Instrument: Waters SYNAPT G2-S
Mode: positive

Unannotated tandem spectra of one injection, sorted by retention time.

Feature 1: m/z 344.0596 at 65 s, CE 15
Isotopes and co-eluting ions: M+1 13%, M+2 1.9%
115.051:140 116.991:120 118.921:237 121.009:206 138.024:80 152.032:548 153.068:70 154.929:82 157.900:82 160.076:97 169.012:101 170.040:101 170.045:188 178.936:124 180.983:77 184.095:70 204.064:113 208.954:132 213.054:152 213.232:113 213.957:101 215.019:999 215.081:86 215.190:74 216.952:148 225.004:74 227.176:97 243.920:179 250.900:109 265.053:74 271.013:74 282.762:128 327.058:124 330.103:82 344.055:533 344.065:206

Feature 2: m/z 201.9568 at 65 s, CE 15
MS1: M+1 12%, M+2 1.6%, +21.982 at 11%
112.009:585 118.918:471 120.953:270 122.061:314 130.066:999 138.914:271 154.979:239 157.050:243 158.129:899 189.998:485

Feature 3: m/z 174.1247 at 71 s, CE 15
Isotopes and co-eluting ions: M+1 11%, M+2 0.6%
100.884:348 112.052:413 116.954:348 118.921:649 118.925:220 129.013:391 130.063:999 133.930:456 136.930:825 138.153:521 149.839:326 156.955:608 158.061:348 160.075:739 162.117:369 164.214:478 168.045:434 174.122:698 174.127:168

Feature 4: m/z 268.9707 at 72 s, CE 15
100.062:749 110.071:780 110.975:850 114.990:375 122.026:791 126.107:546 126.158:562 126.839:297 126.948:406 127.085:578 132.083:421 136.819:640 139.008:265 150.917:421 151.156:343 152.054:328 152.902:234 163.954:312 164.079:326 173.109:484 174.084:234 177.945:234 178.033:406 180.111:390 181.946:343 193.046:484 197.961:297 199.891:234 210.969:718 212.872:437 228.132:609 236.130:312 249.013:999 252.763:234 254.070:250 254.733:375

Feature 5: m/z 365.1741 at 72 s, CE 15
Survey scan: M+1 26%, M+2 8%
106.983:167 109.983:204 111.016:233 114.064:284 118.066:190 126.949:343 128.962:218 136.077:188 136.932:233 136.991:202 144.103:284 145.008:474 149.050:182 155.001:452 156.981:460 160.940:219 169.968:204 173.994:175 178.078:248 180.980:233 182.999:309 184.071:182 185.082:423 188.996:204 247.048:248 247.999:219 248.947:190 266.948:168 278.099:197 280.068:182 280.987:190 281.045:219 311.099:284 332.108:204 340.875:255 365.173:999

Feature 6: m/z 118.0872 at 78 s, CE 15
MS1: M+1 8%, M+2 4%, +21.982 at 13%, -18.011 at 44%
103.056:999 118.085:439

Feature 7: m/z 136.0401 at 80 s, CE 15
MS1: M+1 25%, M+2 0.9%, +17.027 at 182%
108.045:285 109.018:731 110.036:999 119.037:624 120.039:375

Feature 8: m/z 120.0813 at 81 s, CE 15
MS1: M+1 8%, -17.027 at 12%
103.054:999 110.060:473 120.084:868

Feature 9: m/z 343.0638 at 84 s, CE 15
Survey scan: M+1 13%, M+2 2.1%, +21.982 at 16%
101.926:294 107.062:249 110.017:316 111.013:305 112.990:384 117.018:316 118.922:463 121.955:316 126.972:249 131.980:350 136.933:418 136.991:249 137.940:305 150.970:474 151.957:331 152.057:496 152.967:418 155.987:237 161.109:237 161.983:294 164.009:339 164.991:282 167.035:723 168.031:384 174.881:282 185.015:463 187.869:407 188.021:316 189.021:440 199.022:226 200.827:237 240.937:384 269.138:339 338.160:531 343.062:999 343.068:302

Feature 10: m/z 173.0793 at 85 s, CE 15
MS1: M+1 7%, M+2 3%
103.053:500 112.923:344 112.955:337 118.946:568 130.065:999 130.122:810 136.934:362 139.003:241 146.074:448

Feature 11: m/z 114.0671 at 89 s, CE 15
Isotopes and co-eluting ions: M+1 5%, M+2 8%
106.669:999

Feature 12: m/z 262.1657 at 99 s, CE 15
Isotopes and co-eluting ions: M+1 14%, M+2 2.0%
103.039:53 104.120:62 106.090:109 107.048:56 107.976:56 117.987:47 125.978:65 130.970:165 131.048:145 133.173:53 133.911:77 134.058:71 134.914:49 139.154:49 142.851:56 144.001:68 144.105:724 145.050:219 147.048:86 148.087:145 149.927:53 151.866:65 154.045:77 158.989:95 160.051:98 162.114:98 165.192:65 175.951:68 179.912:86 185.084:86 204.096:74 213.889:56 222.167:59 251.210:62 256.156:50 262.166:999

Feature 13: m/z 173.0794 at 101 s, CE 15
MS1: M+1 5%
104.051:356 130.063:690 135.065:254 148.114:768 148.118:190 159.071:309 161.896:272 173.078:999

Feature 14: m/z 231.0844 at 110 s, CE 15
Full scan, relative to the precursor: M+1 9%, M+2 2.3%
107.052:999 107.967:150 108.960:150 112.024:202 121.030:157 122.977:150 124.964:170 127.078:170 129.078:450 130.064:372 130.089:173 132.056:170 132.959:154 134.955:202 136.063:272 144.101:192 144.105:284 146.098:209 146.973:131 150.915:215 151.059:163 152.041:131 155.003:245 159.071:163 160.114:175 161.070:320 165.012:144 170.915:149 173.082:248 174.043:176 174.084:163 176.058:261 188.054:268 189.974:137 192.056:144 206.120:235

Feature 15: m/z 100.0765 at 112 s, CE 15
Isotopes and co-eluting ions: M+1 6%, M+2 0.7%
100.076:999 100.105:76

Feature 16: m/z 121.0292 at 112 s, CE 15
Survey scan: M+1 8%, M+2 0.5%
104.059:999 106.853:380 119.062:357 121.028:666

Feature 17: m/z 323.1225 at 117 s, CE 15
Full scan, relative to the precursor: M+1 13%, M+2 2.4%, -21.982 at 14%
135.002:88 161.005:155 162.013:100 179.968:132 188.015:304 189.022:65 190.008:61 201.023:103 206.980:158 208.030:91 215.004:72 216.011:124 217.017:69 218.981:163 219.022:73 220.029:105 232.030:265 233.038:999 234.043:122 234.975:247 246.045:792 247.047:82 252.001:376 260.024:252 261.032:442 262.035:80 264.002:307 265.010:117 275.999:74 279.028:59 279.997:574 280.033:79 295.019:198 306.095:103 308.026:394 323.122:419

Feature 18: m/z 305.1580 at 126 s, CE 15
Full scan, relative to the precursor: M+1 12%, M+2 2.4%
107.088:569 120.081:420 130.069:505 131.060:903 132.047:569 132.066:430 138.055:739 140.061:539 146.057:455 147.049:370 148.011:430 149.005:919 151.050:435 159.200:360 167.056:400 170.049:400 173.042:519 175.124:897 177.033:450 185.088:579 187.031:390 191.045:569 192.079:370 195.095:799 196.097:989 200.069:589 203.085:390 210.129:370 218.972:809 221.125:507 256.967:549 263.139:569 264.015:769 291.129:420 292.117:999 305.159:519

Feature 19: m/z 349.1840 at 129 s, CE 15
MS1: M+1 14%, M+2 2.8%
120.080:9 150.066:5 166.086:6 253.123:7 331.114:6 349.184:999

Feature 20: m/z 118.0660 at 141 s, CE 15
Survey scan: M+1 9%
103.056:23 111.910:39 115.053:32 118.067:999

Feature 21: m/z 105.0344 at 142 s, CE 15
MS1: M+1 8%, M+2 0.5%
105.033:999 105.062:206

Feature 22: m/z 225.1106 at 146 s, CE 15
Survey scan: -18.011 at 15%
110.977:489 124.901:723 130.064:404 133.032:510 140.051:701 145.016:361 146.001:701 146.064:404 147.046:383 149.906:659 150.914:404 153.026:744 153.069:446 160.992:531 161.107:999 163.115:383 166.067:510 166.112:425 167.071:485 168.077:404 168.085:914 169.086:423 172.009:595 173.091:468 174.095:446 174.974:404 180.083:872 181.086:383 182.081:957 182.093:935 182.102:981 184.024:808 196.085:383 208.030:446 209.152:595 225.112:786

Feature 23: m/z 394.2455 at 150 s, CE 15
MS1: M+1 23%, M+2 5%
103.033:333 110.071:484 116.053:463 120.048:398 136.087:333 140.985:387 144.043:333 145.099:322 157.052:420 164.124:538 166.115:310 170.072:280 176.118:262 176.123:358 180.143:301 181.014:420 185.134:440 189.089:301 197.958:301 199.778:258 201.051:269 211.763:269 217.161:280 219.067:269 219.834:290 220.109:441 221.077:999 221.119:388 225.095:280 232.052:344 233.011:377 237.083:613 254.136:290 255.052:452 264.138:344 314.029:430

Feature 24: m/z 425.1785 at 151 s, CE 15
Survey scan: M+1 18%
121.042:72 121.102:79 123.083:91 127.084:79 131.986:109 134.990:104 138.020:76 145.066:96 148.994:106 174.001:96 177.056:86 198.017:109 223.153:91 232.061:76 233.155:99 249.108:88 249.141:179 249.150:439 250.996:106 251.039:79 251.123:160 251.161:999 252.129:133 254.982:81 259.083:96 276.005:74 277.039:180 281.011:76 301.042:89 323.969:106 333.059:79 333.168:96 357.080:116 371.215:76 387.093:118 422.742:126

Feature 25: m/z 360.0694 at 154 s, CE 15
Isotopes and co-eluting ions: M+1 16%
101.006:392 105.072:516 111.885:392 112.021:606 120.081:518 127.999:392 131.051:589 133.055:410 139.005:696 147.078:660 150.017:696 154.126:500 169.031:589 173.030:999 185.030:446 187.021:553 191.000:428 192.087:392 210.006:606 214.967:464 216.127:410 219.079:482 244.919:660 248.138:553 257.967:696 259.077:749 259.999:410 260.819:392 261.999:624 262.867:446 278.044:428 281.144:410 286.134:820 301.966:606 327.158:428 344.950:500

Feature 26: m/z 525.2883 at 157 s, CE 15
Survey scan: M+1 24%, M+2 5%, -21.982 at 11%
239.109:7 525.288:999

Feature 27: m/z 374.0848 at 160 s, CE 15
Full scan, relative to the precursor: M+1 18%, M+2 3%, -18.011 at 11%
105.003:151 107.084:117 113.891:111 118.024:120 120.087:135 125.845:117 130.067:175 148.823:96 149.866:99 157.103:154 167.071:111 191.196:111 197.074:99 197.085:120 197.112:111 199.060:161 199.949:99 200.097:126 212.152:102 217.831:139 218.076:117 220.986:102 231.814:148 236.006:154 265.896:99 276.060:205 295.078:262 318.100:117 321.845:117 327.934:114 356.077:338 356.842:111 357.127:184 365.306:105 368.223:99 374.084:999

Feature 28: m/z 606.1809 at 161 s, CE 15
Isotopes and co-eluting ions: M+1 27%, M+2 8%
177.053:47 234.077:120 249.042:37 280.082:232 384.145:45 430.150:999 431.152:216 432.155:82 606.180:33

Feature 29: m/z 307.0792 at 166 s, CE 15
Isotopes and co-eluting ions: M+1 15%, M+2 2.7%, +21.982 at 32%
105.073:94 118.072:60 121.076:58 121.980:94 122.975:156 132.017:72 133.983:242 134.990:82 135.005:67 143.079:74 147.959:79 163.028:130 170.961:70 171.931:72 175.011:79 178.078:89 181.948:62 183.947:86 185.100:96 195.054:82 200.986:105 201.069:74 207.070:72 209.874:999 210.880:58 227.885:281 227.891:65 228.892:79 229.746:58 248.131:58 249.109:98 250.101:91 250.899:192 251.858:132 268.909:74 289.155:120

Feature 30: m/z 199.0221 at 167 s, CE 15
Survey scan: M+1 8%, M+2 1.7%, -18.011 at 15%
112.923:380 116.063:390 129.070:320 131.088:517 138.967:420 141.068:839 141.076:559 142.078:300 150.080:739 152.060:659 154.068:759 155.088:440 157.082:999 158.961:300 159.981:719 163.909:559 174.026:300 185.091:280

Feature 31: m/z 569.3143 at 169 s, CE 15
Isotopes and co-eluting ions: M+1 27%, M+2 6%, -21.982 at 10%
569.314:999

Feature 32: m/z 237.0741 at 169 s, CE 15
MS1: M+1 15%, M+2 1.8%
106.063:234 109.991:251 118.923:363 120.998:335 128.059:251 130.067:391 130.077:416 131.083:377 132.906:999 133.905:251 133.911:260 135.031:251 139.032:391 139.179:363 139.889:433 148.124:307 149.907:768 150.914:503 152.920:279 154.025:279 156.891:628 163.009:265 167.035:363 173.062:319 177.013:279 177.025:293 177.123:237 177.923:236 179.054:279 190.023:279 194.119:237 194.157:391 208.069:279 211.023:265 218.044:405 219.141:279

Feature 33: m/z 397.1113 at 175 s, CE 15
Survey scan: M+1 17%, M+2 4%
109.066:403 113.028:328 138.048:477 144.961:418 150.069:490 157.072:388 163.011:388 190.083:373 193.940:701 194.005:626 203.073:358 206.126:447 210.235:477 218.974:537 221.080:999 222.966:418 223.096:522 224.012:311 225.060:343 242.748:403 251.073:373 262.030:358 274.124:611 281.068:313 296.203:358 299.108:328 300.102:343 301.120:522 306.988:492 315.665:388 320.158:447 321.005:343 325.980:626 357.905:313 358.045:447 360.409:328

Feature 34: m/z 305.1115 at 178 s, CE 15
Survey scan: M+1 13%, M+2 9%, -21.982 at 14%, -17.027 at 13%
115.053:134 122.097:124 124.008:111 125.022:115 126.950:115 137.060:125 144.082:111 145.068:351 147.012:199 147.980:184 147.986:344 148.044:180 148.076:120 150.062:291 153.022:217 154.023:148 155.068:120 163.006:999 166.036:139 167.991:129 173.967:134 180.071:610 181.018:143 182.887:129 187.006:106 197.856:106 207.881:180 209.874:605 225.080:191 226.966:106 227.879:143 239.054:189 259.114:111 267.083:111 293.841:157 305.110:228

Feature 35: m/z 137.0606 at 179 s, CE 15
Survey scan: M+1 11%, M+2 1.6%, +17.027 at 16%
137.096:999

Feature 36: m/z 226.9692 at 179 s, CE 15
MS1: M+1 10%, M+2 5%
104.064:197 105.072:535 106.073:211 112.991:535 113.095:324 127.054:278 129.983:380 131.086:211 132.003:278 132.974:211 132.995:211 140.990:239 142.088:211 147.032:295 147.912:957 147.983:718 148.926:929 149.024:224 153.026:295 157.032:211 164.077:281 165.024:631 169.074:310 171.082:394 172.090:295 179.074:295 181.064:450 184.099:211 184.163:225 184.174:281 185.133:324 187.147:267 189.944:338 190.930:310 195.068:999 196.198:661

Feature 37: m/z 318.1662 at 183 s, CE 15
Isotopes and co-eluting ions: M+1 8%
100.025:360 111.079:442 123.117:622 127.058:704 131.051:372 133.982:410 136.081:557 143.002:328 143.985:639 147.043:426 159.095:410 160.042:590 172.986:524 172.999:999 173.997:328 175.008:508 177.948:622 179.074:557 181.106:524 188.042:410 189.061:770 190.979:328 199.110:506 200.103:393 209.875:639 210.170:459 229.998:459 230.882:344 237.042:344 243.140:360 258.158:672 259.034:475 276.128:410 277.175:508 280.994:344 301.074:590

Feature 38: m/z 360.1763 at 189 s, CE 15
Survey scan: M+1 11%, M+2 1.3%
103.053:399 129.069:434 132.901:556 156.966:411 160.076:543 161.085:471 164.172:423 167.091:435 181.068:519 185.893:652 190.058:700 191.006:580 198.131:459 201.124:447 213.058:471 220.853:604 224.915:459 252.105:423 264.139:387 271.748:592 272.855:556 286.106:532 286.308:483 288.338:677 299.366:387 306.189:664 311.954:616 315.043:495 316.951:543 317.355:930 319.948:798 320.798:507 321.076:495 335.384:399 348.395:447 360.182:999

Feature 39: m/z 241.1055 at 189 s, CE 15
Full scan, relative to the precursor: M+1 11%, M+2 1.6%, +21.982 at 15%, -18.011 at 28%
102.981:296 105.035:888 105.069:351 110.977:259 111.043:278 111.054:278 122.049:420 128.066:333 131.083:498 132.123:389 135.161:592 135.909:351 140.029:278 141.071:312 144.057:278 144.869:351 148.078:962 150.970:351 155.949:292 156.895:314 158.999:537 159.044:500 159.116:278 161.028:278 162.936:481 163.805:407 176.893:333 184.820:278 186.952:278 190.068:351 191.144:759 198.068:278 202.031:426 229.091:423 230.106:592 241.108:999

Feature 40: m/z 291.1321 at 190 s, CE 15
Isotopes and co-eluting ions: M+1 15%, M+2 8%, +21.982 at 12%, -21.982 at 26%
107.060:745 108.012:418 114.045:309 116.933:708 118.065:944 125.976:345 132.901:509 132.997:327 134.023:581 144.082:381 149.134:400 154.986:327 155.085:999 158.995:363 159.093:981 163.073:726 165.060:327 168.072:618 179.788:345 201.097:345 204.009:472 211.007:327 211.065:345 212.070:309 212.876:381 224.994:345 229.078:581 230.877:400 233.836:345 236.837:672 245.124:327 246.022:418 250.032:325 257.047:545 264.885:309 273.192:418
